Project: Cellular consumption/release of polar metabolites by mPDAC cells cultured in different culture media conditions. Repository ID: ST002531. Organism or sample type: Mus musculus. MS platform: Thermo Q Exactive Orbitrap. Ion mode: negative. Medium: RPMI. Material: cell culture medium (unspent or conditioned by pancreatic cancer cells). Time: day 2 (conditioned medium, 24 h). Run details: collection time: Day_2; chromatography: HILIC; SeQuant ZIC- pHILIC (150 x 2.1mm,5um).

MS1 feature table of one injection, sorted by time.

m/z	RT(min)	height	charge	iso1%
81.197	7.16	2.3e4	-	-
74.229	7.16	2.1e4	-	-
119.946	7.16	2.1e4	-	-
135.057	7.18	1.3e5	-	-
134.050	7.18	6.7e4	-	-
228.971	7.18	6.5e4	-	-
405.978	7.18	3.9e4	-	-
327.999	7.18	3.8e4	-	-
85.190	7.18	3.8e4	-	-
256.743	7.18	3.6e4	-	-
159.499	7.18	3.5e4	-	-
384.523	7.18	3.4e4	-	-
128.692	7.18	3.4e4	-	-
228.963	7.18	3.3e4	-	-
136.087	7.18	3.2e4	-	-
119.312	7.18	3.2e4	-	-
117.436	7.18	3.0e4	-	-
197.527	7.18	2.9e4	-	-
74.209	7.18	2.8e4	-	-
108.137	7.18	2.8e4	-	-
79.106	7.18	2.7e4	-	-
85.177	7.18	2.6e4	-	-
74.225	7.18	2.6e4	-	-
73.602	7.18	2.6e4	-	-
165.602	7.18	2.6e4	-	-
201.636	7.18	2.4e4	-	-
395.751	7.18	2.4e4	-	-
81.553	7.18	2.3e4	-	-
115.960	7.18	2.3e4	-	-
80.141	7.18	2.0e4	-	-
87.592	7.18	1.9e4	-	-
74.207	7.18	1.9e4	-	-
159.503	7.20	8.8e4	-	-
267.113	7.20	7.6e4	-	-
637.995	7.20	7.2e4	-	-
159.561	7.20	5.0e4	-	-
523.377	7.20	4.8e4	-	-
350.361	7.20	4.5e4	-	-
294.400	7.20	3.8e4	-	-
92.470	7.20	3.6e4	-	-
245.160	7.20	3.5e4	-	-
221.007	7.20	3.1e4	-	-
232.614	7.20	3.0e4	-	-
115.949	7.20	2.9e4	-	-
74.217	7.20	2.6e4	-	-
85.251	7.20	2.5e4	-	-
829.254	7.20	2.4e4	-	-
85.213	7.20	2.1e4	-	-
98.797	7.20	2.1e4	-	-
90.446	7.20	2.1e4	-	-
75.477	7.20	2.0e4	-	-
128.047	7.22	1.6e5	-	-
128.057	7.22	1.1e5	-	-
133.070	7.22	6.2e4	-	-
174.042	7.22	4.8e4	-	-
133.042	7.22	4.6e4	-	-
662.406	7.22	4.3e4	-	-
131.045	7.22	3.9e4	-	-
301.044	7.22	3.8e4	-	-
224.241	7.22	3.7e4	-	-
270.891	7.22	3.3e4	-	-
753.656	7.22	3.2e4	-	-
109.795	7.22	3.2e4	-	-
207.963	7.22	3.2e4	-	-
99.419	7.22	2.9e4	-	-
88.784	7.22	2.5e4	-	-
158.589	7.22	2.4e4	-	-
201.115	7.24	9.9e4	-	-
128.015	7.24	8.3e4	-	-
865.171	7.24	5.0e4	-	-
218.006	7.24	4.2e4	-	-
261.069	7.24	3.9e4	-	-
89.027	7.24	3.5e4	-	-
360.120	7.24	3.2e4	-	-
287.176	7.24	3.2e4	-	-
301.904	7.24	3.2e4	-	-
436.949	7.24	3.1e4	-	-
109.239	7.24	2.5e4	-	-
188.426	7.24	2.5e4	-	-
113.226	7.24	2.4e4	-	-
70.628	7.24	2.3e4	-	-
88.799	7.24	2.2e4	-	-
91.713	7.24	2.1e4	-	-
85.193	7.24	2.1e4	-	-
366.171	7.24	1.9e4	-	-
128.052	7.26	1.8e5	-	-
297.000	7.26	1.1e5	-	-
553.738	7.26	5.0e4	-	-
93.008	7.26	4.7e4	-	-
279.130	7.26	4.0e4	-	-
469.730	7.26	3.4e4	-	-
168.752	7.26	3.3e4	-	-
411.496	7.26	3.2e4	-	-
133.038	7.26	2.7e4	-	-
115.952	7.26	2.3e4	-	-
115.603	7.26	2.3e4	-	-
75.796	7.26	2.3e4	-	-
192.247	7.26	2.3e4	-	-
224.025	7.28	1.2e5	-	-
308.019	7.28	5.9e4	-	-
423.938	7.28	4.8e4	-	-
155.035	7.28	4.6e4	-	-
309.016	7.28	4.3e4	-	-
122.977	7.28	3.9e4	-	-
365.138	7.28	3.7e4	-	-
74.191	7.28	1.9e4	-	-
133.060	7.30	9.3e4	-	-
196.024	7.30	9.3e4	-	-
127.997	7.30	4.3e4	-	-
361.970	7.30	3.6e4	-	-
229.042	7.30	3.4e4	-	-
108.008	7.30	2.9e4	-	-
85.188	7.30	2.4e4	-	-
115.004	7.30	2.0e4	-	-
141.987	7.32	5.1e4	-	-
271.064	7.32	3.4e4	-	-
457.959	7.32	3.1e4	-	-
76.971	7.34	9.2e4	-	-
93.009	7.34	7.0e4	-	-
163.083	7.34	4.3e4	-	-
201.041	7.34	2.7e4	-	-
84.991	7.36	1.4e5	-	-
384.998	7.36	6.1e4	-	-
194.097	7.36	5.2e4	-	-
244.962	7.36	3.2e4	-	-
142.984	7.36	2.9e4	-	-
230.968	7.36	2.3e4	-	-
91.008	7.38	6.0e4	-	-
256.088	7.38	6.0e4	-	-
187.074	7.38	4.0e4	-	-
90.995	7.38	2.9e4	-	-
112.986	7.40	1.1e5	-	-
190.957	7.40	5.2e4	-	-
128.981	7.40	4.2e4	-	-
152.979	7.40	2.7e4	-	-
149.048	7.42	1.7e5	-	-
126.021	7.42	1.2e5	-	-
323.015	7.42	6.1e4	-	-
151.064	7.42	5.5e4	-	-
136.041	7.42	5.4e4	-	-
131.037	7.42	4.6e4	-	-
219.965	7.42	4.1e4	-	-
278.932	7.42	4.0e4	-	-
159.060	7.42	3.1e4	-	-
115.004	7.42	2.9e4	-	-
193.301	7.42	2.5e4	-	-
200.954	7.42	2.4e4	-	-
326.911	7.42	2.3e4	-	-
317.998	7.44	2.4e5	-	-
320.014	7.44	9.2e4	-	-
119.036	7.44	5.0e4	-	-
395.976	7.44	4.0e4	-	-
667.973	7.44	2.5e4	-	-
343.994	7.44	1.9e4	-	-
176.004	7.46	1.5e5	-	-
137.037	7.46	1.3e5	-	-
349.970	7.46	5.0e4	-	-
114.021	7.46	3.7e4	-	-
252.094	7.46	3.5e4	-	-
150.964	7.46	3.3e4	-	-
220.962	7.46	3.0e4	-	-
115.041	7.46	3.0e4	-	-
256.929	7.46	2.7e4	-	-
135.031	7.46	1.9e4	-	-
124.992	7.48	1.7e5	-	-
350.863	7.48	9.8e4	-	-
116.036	7.48	2.4e4	-	-
189.042	7.48	2.4e4	-	-
181.909	7.48	2.2e4	-	-
255.883	7.48	2.0e4	-	-
192.913	7.50	9.8e4	-	-
298.959	7.50	7.0e4	-	-
243.064	7.50	4.7e4	-	-
127.949	7.50	3.4e4	-	-
179.087	7.50	2.9e4	-	-
168.974	7.50	2.2e4	-	-
273.885	7.52	1.1e5	-	-
259.078	7.52	8.4e4	1	16
332.862	7.52	2.9e4	-	-
137.025	7.52	2.1e4	-	-
322.011	7.52	2.0e4	-	-
182.059	7.52	1.9e4	-	-
336.901	7.54	9.5e4	-	-
173.083	7.54	6.8e4	-	-
161.068	7.54	5.6e4	-	-
137.941	7.54	3.2e4	-	-
167.059	7.54	2.1e4	-	-
668.011	7.54	2.1e4	-	-
330.864	7.56	3.1e4	-	-
433.044	7.56	3.0e4	-	-
339.994	7.56	2.4e4	-	-
428.841	7.56	2.3e4	-	-
352.860	7.56	2.1e4	-	-
338.898	7.56	2.1e4	-	-
294.906	7.56	2.0e4	-	-
355.944	7.56	2.0e4	-	-
102.020	7.56	1.9e4	-	-
172.993	7.58	8.9e4	-	-
135.946	7.58	6.4e4	-	-
274.882	7.58	4.6e4	-	-
